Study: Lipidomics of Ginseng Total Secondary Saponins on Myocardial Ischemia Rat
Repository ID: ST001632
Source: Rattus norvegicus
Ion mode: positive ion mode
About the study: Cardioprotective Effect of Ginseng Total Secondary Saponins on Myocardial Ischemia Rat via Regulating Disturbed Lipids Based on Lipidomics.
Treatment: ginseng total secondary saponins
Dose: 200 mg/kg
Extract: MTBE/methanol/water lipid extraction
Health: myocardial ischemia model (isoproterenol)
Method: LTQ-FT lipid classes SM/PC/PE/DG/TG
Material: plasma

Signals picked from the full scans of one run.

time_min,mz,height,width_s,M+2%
1.09,409.187,1.9e4,4,-
3.29,696.538,8.4e4,6,8
3.29,701.493,6.3e4,7,-
3.29,679.511,5.3e4,7,10
3.29,724.569,1.6e4,5,-
3.39,814.577,5.4e4,5,8
3.39,809.622,4.6e4,5,-
3.39,792.595,2.2e4,5,-
3.39,837.653,1.6e4,5,-
3.47,453.344,3.1e4,6,-
3.88,415.169,5.0e4,6,-
4.16,483.343,2.7e4,9,-
4.43,426.321,8.5e4,6,-
4.72,435.167,2.3e4,3,-
4.93,483.343,6.6e4,6,-
5.39,423.264,2.0e4,5,-
5.66,426.321,2.8e5,6,3
5.66,834.609,2.7e4,5,-
5.98,432.238,5.2e4,6,-
5.98,483.249,2.7e4,6,-
5.98,460.269,1.5e4,6,-
6.23,676.234,4.3e4,15,-
6.23,616.177,4.2e4,14,-
6.37,594.160,1.0e5,6,3
6.95,468.309,8.8e4,7,-
7.06,542.324,3.5e4,7,-
7.10,702.497,2.5e4,40,-
7.13,814.577,4.7e4,24,-
7.14,701.493,6.0e4,41,-
7.16,518.324,6.8e4,6,-
7.22,478.322,1.9e4,4,-
7.29,494.324,3.1e5,8,-
7.29,516.306,2.4e4,7,-
7.30,638.329,4.5e4,6,-
7.32,696.538,3.8e4,58,-
7.32,809.622,3.5e4,23,-
7.38,792.596,1.7e4,25,-
7.39,544.325,1.8e4,6,-
7.42,579.292,2.9e4,7,-
7.47,544.355,1.7e4,5,-
7.50,482.324,1.6e5,8,-
7.50,544.325,5.6e4,6,-
7.53,520.291,1.8e4,9,-
7.53,544.377,1.4e4,5,-
7.57,568.340,6.8e5,7,-
7.57,520.317,2.9e4,15,-
7.60,520.326,1.7e5,8,-
7.60,520.332,1.1e5,7,-
7.60,520.298,4.1e4,6,-
7.60,520.367,2.9e4,7,-
7.63,520.340,6.0e6,7,3
7.63,1063.674,4.5e5,5,-
7.63,1039.673,3.5e5,6,-
7.63,542.322,1.2e5,17,58
7.65,544.340,7.1e6,6,3
7.65,1087.674,2.4e5,4,-
7.65,566.322,1.2e5,16,-
7.66,1015.673,9.2e4,8,-
7.72,502.293,6.2e4,3,-
7.74,496.297,1.9e4,8,-
7.80,498.347,1.2e5,8,-
7.80,496.350,3.1e4,6,-
7.80,992.581,2.8e4,5,-
7.87,570.356,4.9e4,6,-
7.92,496.327,1.1e5,13,-
7.95,498.346,2.8e5,4,-
7.99,518.322,2.7e5,20,-
7.99,1013.655,1.2e5,4,-
8.01,496.340,2.5e7,6,2
8.01,991.672,4.1e6,5,14
8.04,546.356,9.9e4,14,-
8.04,992.581,6.5e4,6,-
8.05,496.448,2.6e4,10,-
8.10,1017.688,7.2e4,7,-
8.10,519.325,5.7e4,28,-
8.11,454.293,8.3e4,4,-
8.23,522.341,5.4e4,6,-
8.28,426.358,9.7e4,7,-
8.28,522.333,3.4e4,9,-
8.28,522.369,2.9e4,13,-
8.28,560.311,2.0e4,4,-
8.28,522.395,1.6e4,7,-
8.28,522.390,1.5e4,7,-
8.31,522.355,3.7e6,9,4
8.31,544.337,1.7e5,11,-
8.31,1043.705,1.1e5,6,-
8.32,792.595,2.5e4,10,-
8.35,482.361,3.1e5,8,-
8.41,480.345,1.0e5,5,-
8.41,425.215,6.1e4,13,-
8.41,480.308,3.4e4,6,-
8.43,572.371,4.7e4,5,-
8.43,471.270,2.8e4,6,-
8.43,843.413,2.5e4,6,-
8.44,420.259,1.9e5,7,-
8.44,403.233,1.5e5,7,-
8.44,827.440,1.2e5,7,-
8.44,448.291,6.6e4,7,-
8.44,822.484,4.8e4,6,-
8.55,510.355,5.5e5,7,3
8.55,532.338,3.6e4,6,-
8.58,548.371,1.3e5,7,-
8.65,508.376,3.1e5,7,3
8.66,701.493,6.0e4,26,-
8.66,618.361,5.3e4,6,-
8.66,506.361,1.9e4,6,-
8.66,530.358,1.8e4,7,-
8.68,814.577,4.7e4,25,-
8.75,696.538,6.0e4,48,-
8.78,524.355,6.6e4,10,-
8.78,536.371,2.8e4,12,-
8.78,810.626,2.2e4,20,-
8.83,525.360,2.8e4,9,-
8.86,524.385,5.6e4,10,-
8.86,524.412,2.7e4,5,-
8.86,524.429,2.3e4,5,-
8.86,524.422,2.0e4,7,-
8.86,524.292,1.5e4,8,-
8.89,524.445,1.6e4,4,-
8.98,482.324,5.0e4,5,-
8.99,524.357,1.7e5,13,-
9.02,524.332,5.5e4,4,-
9.04,524.385,1.2e5,13,-
9.04,524.320,5.6e4,12,-
9.05,1048.686,9.7e4,5,-
9.05,524.346,9.6e4,13,-
9.05,524.405,6.0e4,13,-
9.05,524.252,5.0e4,10,-
9.08,524.371,1.8e7,12,3
9.08,1047.735,2.8e6,7,18
9.11,1047.682,9.2e4,10,-
9.11,524.382,8.8e4,11,-
9.11,524.337,6.9e4,12,-
9.11,524.325,6.2e4,7,-
9.11,524.408,5.3e4,12,-
9.17,546.353,3.8e5,9,-
9.17,1005.689,6.3e4,4,-
9.19,482.324,2.3e5,7,-
9.23,562.326,3.0e4,5,-
9.26,572.368,2.9e4,5,-
9.28,550.387,2.9e5,7,-
9.39,425.215,2.4e4,10,-
9.40,792.595,2.5e4,31,-
9.40,471.270,2.4e4,7,-
9.40,448.290,1.9e4,7,-
9.42,510.392,9.9e4,6,-
9.42,420.259,3.4e4,36,-
9.45,538.387,2.7e5,15,5
9.45,532.374,3.1e4,6,-
9.46,560.369,6.2e4,13,-
9.46,508.376,3.9e4,7,-
9.51,561.372,2.0e4,11,-
9.53,517.371,1.8e4,11,-
9.54,480.157,1.6e4,10,-
9.57,466.329,1.7e4,6,-
9.57,888.608,1.4e4,4,-
9.60,680.515,1.5e4,25,-
9.73,815.581,4.8e4,19,-
9.76,546.353,9.1e4,7,-
9.76,518.322,2.6e4,6,-
9.76,496.340,2.1e4,12,-
9.77,574.384,3.0e4,5,-
9.79,927.662,2.5e4,5,-
9.97,705.342,4.7e4,7,-
9.99,654.331,1.4e5,6,-
9.99,682.363,2.6e4,6,-
9.99,815.336,2.4e4,4,-
9.99,439.133,2.3e4,7,-
10.00,507.171,1.7e4,6,-
10.02,552.402,1.1e5,7,-
10.14,578.418,1.4e5,6,-
10.16,524.371,1.4e5,8,-
10.16,546.353,2.5e4,6,-
10.16,600.400,2.4e4,6,-
10.16,696.459,1.8e4,4,-
10.17,678.470,3.4e4,5,-
10.19,496.340,4.1e4,8,-
10.28,420.259,4.4e4,32,-
10.28,697.542,4.0e4,6,-
10.28,731.437,1.5e4,4,-
10.28,793.599,1.4e4,21,-
10.30,749.448,2.6e4,6,-
10.31,538.423,8.4e4,6,-
10.31,604.434,2.0e4,6,-
10.33,701.493,1.8e5,13,-
10.33,560.405,5.0e4,6,-
10.36,546.353,6.1e4,5,-
10.36,927.662,2.9e4,6,-
10.36,518.322,2.0e4,6,-
10.37,814.577,1.4e5,11,11
10.37,702.497,6.2e4,13,-
10.37,586.421,2.1e4,4,-
10.41,564.439,4.0e4,5,-
10.41,566.418,1.9e4,11,-
10.44,680.515,1.8e4,33,-
10.47,809.622,6.8e4,33,-
10.48,733.453,6.1e4,5,-
10.54,738.387,2.5e4,6,-
10.54,471.270,1.8e4,8,-
10.56,717.458,2.4e5,6,10
10.59,554.176,3.9e4,10,31
10.70,425.215,2.5e4,23,-
10.76,580.434,6.9e4,6,-
10.78,948.720,2.2e4,5,-
10.81,559.418,4.1e4,7,-
10.81,904.693,2.7e4,5,-
10.81,589.428,2.0e4,7,-
10.83,493.400,5.5e4,10,-
10.83,606.449,5.3e4,11,-
10.83,463.318,1.6e4,7,-
10.84,860.667,2.6e4,9,-
10.86,470.420,2.9e4,8,-
10.87,447.345,5.6e4,8,-
10.87,816.641,3.5e4,5,-
10.87,483.416,2.2e4,8,-
10.87,837.621,2.1e4,8,-
10.89,442.389,1.9e5,11,-
10.89,832.667,1.5e4,6,-
10.90,772.614,3.3e4,5,-
10.93,524.371,6.9e4,6,-
10.95,560.431,2.3e4,4,-
10.95,496.340,2.2e4,5,-
10.98,684.562,4.2e4,5,-
11.00,478.389,2.7e4,10,-
11.00,449.337,2.3e4,8,-
11.01,798.588,1.0e6,6,14
11.01,803.543,7.1e5,7,14
11.01,408.311,1.4e5,5,-
11.01,819.517,1.0e5,7,-
11.01,436.342,7.2e4,8,-
11.01,429.240,6.7e4,7,-
11.01,459.322,6.5e4,8,-
11.01,420.259,4.5e4,18,-
11.01,640.536,3.6e4,5,-
11.01,492.405,3.0e4,18,-
11.03,413.266,1.9e5,8,-
11.03,454.293,8.2e4,8,-
11.03,566.454,3.4e4,5,-
11.03,520.436,1.4e4,30,-
11.04,675.676,3.4e5,5,11
11.04,728.619,1.3e5,5,-
11.06,544.436,3.6e4,4,-
11.06,700.491,3.3e4,4,-
11.06,596.510,2.9e4,4,-
11.06,810.536,2.1e4,13,-
11.07,594.450,4.7e4,4,-
11.07,403.233,4.3e4,29,-
11.07,640.442,3.4e4,5,-
11.09,437.346,1.9e4,4,-
11.21,815.491,2.3e4,40,-
11.26,835.522,3.8e4,4,-
11.27,598.431,4.3e4,7,-
11.27,817.558,1.5e4,6,-
11.30,520.382,1.5e4,4,-
11.34,574.438,2.2e4,6,-
11.35,541.356,5.7e4,7,-
11.35,490.345,3.8e4,7,-
11.35,518.376,1.6e4,4,-
11.38,608.465,1.3e5,6,-
11.40,628.195,7.0e4,7,31
11.41,634.481,4.6e4,5,-
11.41,425.215,2.4e4,40,-
11.44,553.403,3.1e4,5,-
11.47,719.569,1.6e4,7,-
11.55,801.552,1.1e5,5,-
11.61,717.553,4.2e4,7,-
11.61,420.259,3.1e4,11,-
11.63,524.371,1.8e4,12,-
11.65,799.592,1.5e4,8,-
11.68,828.554,4.2e4,6,-
11.69,675.543,3.1e5,5,10
11.71,701.493,7.3e4,6,-
11.71,814.578,5.8e4,5,-
11.71,601.465,1.6e4,5,-
11.72,429.372,2.6e4,5,-
11.74,775.575,1.3e5,5,-
11.74,626.463,4.0e4,5,-
11.75,701.558,2.6e6,5,8
11.75,778.538,6.1e4,5,-
11.77,780.553,2.4e5,5,-
11.77,723.541,1.6e5,5,-
11.77,792.595,5.0e4,24,-
11.77,620.489,4.9e4,5,-
11.83,854.569,6.7e5,5,16
11.83,804.554,2.6e5,9,10
11.83,900.560,4.4e4,5,-
11.83,680.515,2.5e4,12,-
11.89,754.538,1.7e5,5,-
11.89,679.511,6.0e4,38,-
11.89,810.626,4.6e4,23,-
11.89,727.574,4.0e4,8,-
11.89,403.233,3.9e4,14,-
11.89,798.587,2.9e4,10,-
11.89,803.543,2.4e4,9,-
11.90,689.559,2.0e5,7,-
11.90,442.389,3.1e4,10,-
11.92,730.538,2.8e5,6,-
11.95,830.569,2.6e6,6,13
11.95,876.560,9.3e5,5,10
11.95,428.410,1.1e5,9,-
11.95,531.407,8.3e4,4,-
11.95,792.554,7.7e4,5,-
11.95,415.285,6.6e4,4,-
11.96,780.553,6.3e5,5,10
11.96,696.538,1.1e5,16,-
11.96,881.515,4.1e4,5,-
11.98,852.560,3.2e5,4,-
11.98,702.214,1.6e5,5,-
11.99,756.554,1.2e6,6,10
11.99,902.576,1.1e5,7,-
12.01,719.570,8.1e4,4,-
12.05,782.569,3.6e6,4,10
12.05,768.553,2.8e5,4,-
12.05,809.622,9.2e4,23,-
12.10,744.553,1.6e5,6,-
12.10,828.551,7.6e4,11,-
12.11,806.568,9.5e6,5,12
12.11,403.284,2.5e5,5,-
12.13,703.574,6.4e6,8,8
12.14,806.410,3.3e4,12,-
12.17,832.585,6.1e5,4,-
12.17,928.592,1.2e5,4,-
12.20,729.591,3.9e5,4,-
12.20,696.538,8.1e4,4,-
12.22,732.554,2.6e5,4,-
12.25,782.568,9.4e6,6,10
12.26,904.591,7.0e5,5,16
12.29,758.595,8.6e4,7,-
12.29,758.664,5.9e4,6,-
12.32,758.568,1.7e7,5,9
12.32,808.585,9.7e5,14,11
12.32,759.525,7.7e4,8,-
12.40,784.584,2.2e6,7,14
12.40,809.622,6.8e4,4,-
12.41,796.585,7.4e5,4,-
12.41,766.574,6.7e5,4,-
12.41,792.590,1.1e5,8,-
12.44,768.590,8.4e5,6,11
12.46,834.600,5.6e6,6,14
12.46,417.300,1.5e5,4,-
12.47,856.581,7.3e4,4,-
12.49,772.585,3.7e5,6,-
12.49,834.642,4.0e4,5,-
12.50,794.606,5.8e5,5,-
12.52,744.590,1.5e5,5,-
12.53,734.569,2.1e6,4,11
12.53,731.606,1.3e6,4,10
12.55,810.624,4.8e4,10,-
12.56,760.585,3.4e6,6,10
12.56,836.617,5.3e5,4,-
12.59,810.599,1.4e7,6,12
12.59,405.306,5.7e4,4,-
12.61,405.300,4.2e5,6,-
12.62,810.530,8.3e4,4,-
12.62,810.662,7.6e4,12,-
12.62,810.704,7.0e4,4,-
12.65,786.599,1.3e7,5,11
12.66,809.652,1.1e5,9,-
12.74,812.616,2.3e6,7,13
12.74,824.616,5.3e5,4,-
12.74,720.590,4.4e5,4,-
12.74,836.616,4.3e5,6,-
12.74,718.574,1.5e5,4,-
12.74,822.636,1.4e5,6,-
12.74,808.582,1.2e5,9,-
12.75,774.600,2.0e5,5,-
12.75,794.605,1.9e5,4,-
12.77,536.166,5.5e5,6,24
12.77,744.590,8.0e4,4,-
12.78,746.605,7.5e5,5,10
12.80,838.632,9.3e5,5,17
12.80,800.616,6.2e5,5,-
12.80,796.621,4.1e5,5,-
12.80,797.652,4.0e4,6,-
12.83,772.621,1.2e5,5,-
12.84,758.569,9.9e4,24,-
12.86,752.559,1.5e5,5,-
12.87,762.600,2.8e6,4,12
12.89,759.637,4.1e5,6,-
12.90,788.616,3.8e6,6,11
12.92,850.251,1.8e5,6,59
12.92,812.709,2.9e4,4,-
12.93,811.668,4.5e6,5,12
12.93,814.631,7.6e5,7,15
12.93,405.834,1.2e5,4,-
12.93,812.601,4.3e4,8,-
12.93,788.648,4.3e4,4,-
12.95,785.653,9.0e5,8,15
12.96,833.651,1.1e5,8,-
12.98,840.648,9.3e4,7,-
12.99,761.588,2.6e4,5,-
13.01,636.556,6.1e4,5,-
13.02,776.616,8.0e4,5,-
13.04,802.632,1.1e5,5,-
13.04,866.664,6.5e4,4,-
13.05,638.572,2.4e5,5,-
13.05,697.541,5.2e4,15,-
13.07,773.653,1.6e5,5,-
13.07,780.589,6.8e4,5,-
13.08,731.491,3.2e5,9,-
